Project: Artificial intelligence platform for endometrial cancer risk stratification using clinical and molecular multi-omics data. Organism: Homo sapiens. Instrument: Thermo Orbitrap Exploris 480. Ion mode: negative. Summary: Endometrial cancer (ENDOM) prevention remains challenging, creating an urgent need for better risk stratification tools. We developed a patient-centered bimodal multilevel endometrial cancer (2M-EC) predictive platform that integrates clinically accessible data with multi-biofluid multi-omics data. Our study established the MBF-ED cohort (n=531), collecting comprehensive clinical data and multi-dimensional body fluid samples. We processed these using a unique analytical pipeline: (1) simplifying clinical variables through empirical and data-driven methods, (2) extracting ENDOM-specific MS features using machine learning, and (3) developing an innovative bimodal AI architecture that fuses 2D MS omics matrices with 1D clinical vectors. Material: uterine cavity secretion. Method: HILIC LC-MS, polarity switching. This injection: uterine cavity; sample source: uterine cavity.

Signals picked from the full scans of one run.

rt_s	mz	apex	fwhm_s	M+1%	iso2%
303	570.326	4.9e5	5	27	-
304	137.036	1.1e6	6	8	-
304	154.062	8.7e5	7	-	-
304	93.046	5.9e5	5	-	-
304	211.134	4.1e5	6	-	-
304	258.146	3.8e5	9	-	-
304	233.057	3.8e5	7	17	-
304	156.053	3.7e5	9	-	-
304	393.178	2.7e5	5	-	-
304	309.112	4.5e5	5	-	-
305	134.895	1.8e6	7	-	-
305	103.040	1.5e6	3	-	-
305	126.020	1.1e6	3	-	-
305	380.714	5.7e5	3	-	-
305	245.044	4.1e5	9	-	-
306	147.023	2.9e5	6	-	-
306	375.070	5.8e5	11	-	-
306	173.093	4.6e5	7	-	-
306	244.130	3.8e5	7	-	-
306	373.173	3.5e5	5	-	-
306	225.088	2.6e5	7	-	-
307	402.089	2.7e5	7	-	-
308	160.062	7.0e5	7	-	-
308	75.009	1.9e6	16	-	-
308	103.040	1.8e6	29	-	-
308	242.065	5.3e5	6	-	-
308	253.108	4.4e5	5	-	-
308	587.214	3.3e5	4	35	-
309	980.941	3.0e6	3	26	-
309	947.786	2.8e6	5	27	-
309	899.799	1.2e6	4	-	-
309	901.796	1.1e6	4	-	-
309	907.897	7.5e5	3	-	-
309	893.871	6.3e5	3	-	-
309	968.924	5.8e5	4	36	-
309	559.310	4.5e5	5	-	-
309	974.943	4.5e5	3	-	-
309	1011.879	3.7e5	3	-	-
309	269.212	3.3e5	54	-	-
310	98.098	2.3e6	3	-	-
310	964.909	2.1e6	4	28	-
310	260.023	1.9e6	5	-	-
310	91.098	1.5e6	3	-	-
310	1019.951	1.5e6	3	32	-
310	908.883	1.2e6	3	33	-
310	203.104	1.1e6	6	-	-
310	981.888	8.9e5	3	-	-
310	1023.982	8.7e5	3	34	-
310	973.876	8.4e5	4	-	-
310	111.436	6.3e5	3	-	-
310	95.317	6.2e5	4	-	-
310	997.921	5.8e5	5	45	-
310	943.854	5.6e5	5	-	-
310	901.876	5.2e5	3	-	-
310	983.902	5.1e5	5	-	-
310	528.267	4.7e5	6	-	-
310	98.209	4.5e5	4	-	-
310	923.884	4.5e5	3	-	-
310	951.825	4.3e5	3	-	-
310	95.207	4.1e5	4	-	-
310	915.860	3.7e5	5	-	-
310	935.883	3.2e5	3	62	-
310	91.209	2.9e5	2	-	-
310	971.886	2.8e5	4	-	-
310	613.359	2.7e5	4	-	-
310	105.436	1.3e6	3	-	-
310	925.899	7.0e5	3	-	-
310	97.767	6.9e5	5	-	-
310	111.768	6.5e5	3	-	-
310	937.808	6.1e5	5	40	-
310	206.155	4.2e5	73	-	-
310	88.004	3.3e5	24	-	-
311	966.924	1.3e6	3	-	-
311	79.957	1.3e6	3	-	-
311	267.146	4.9e5	6	-	-
311	468.136	3.7e5	2	-	-
311	110.985	3.4e5	6	-	-
311	297.243	3.3e5	61	-	-
311	254.067	3.0e5	4	-	-
311	152.996	2.7e5	9	-	-
312	308.099	2.5e6	7	-	-
312	105.100	2.4e6	5	-	-
312	275.032	1.3e6	3	-	-
312	104.987	9.7e5	7	-	-
312	1091.885	6.9e5	2	-	-
312	274.141	6.1e5	6	-	-
312	210.038	5.0e5	4	-	-
312	78.959	6.1e5	6	-	-
312	165.092	4.2e5	5	-	-
312	414.199	3.9e5	5	-	-
312	236.225	3.8e5	5	-	-
312	288.975	3.7e5	13	-	-
312	84.045	3.2e5	6	-	-
312	147.049	3.1e5	7	-	-
312	226.039	3.1e5	10	-	-
313	169.051	1.8e6	7	15	-
313	113.024	1.4e6	3	-	-
313	124.001	1.1e6	4	-	-
313	183.103	8.3e5	6	-	-
313	186.025	5.4e5	5	-	-
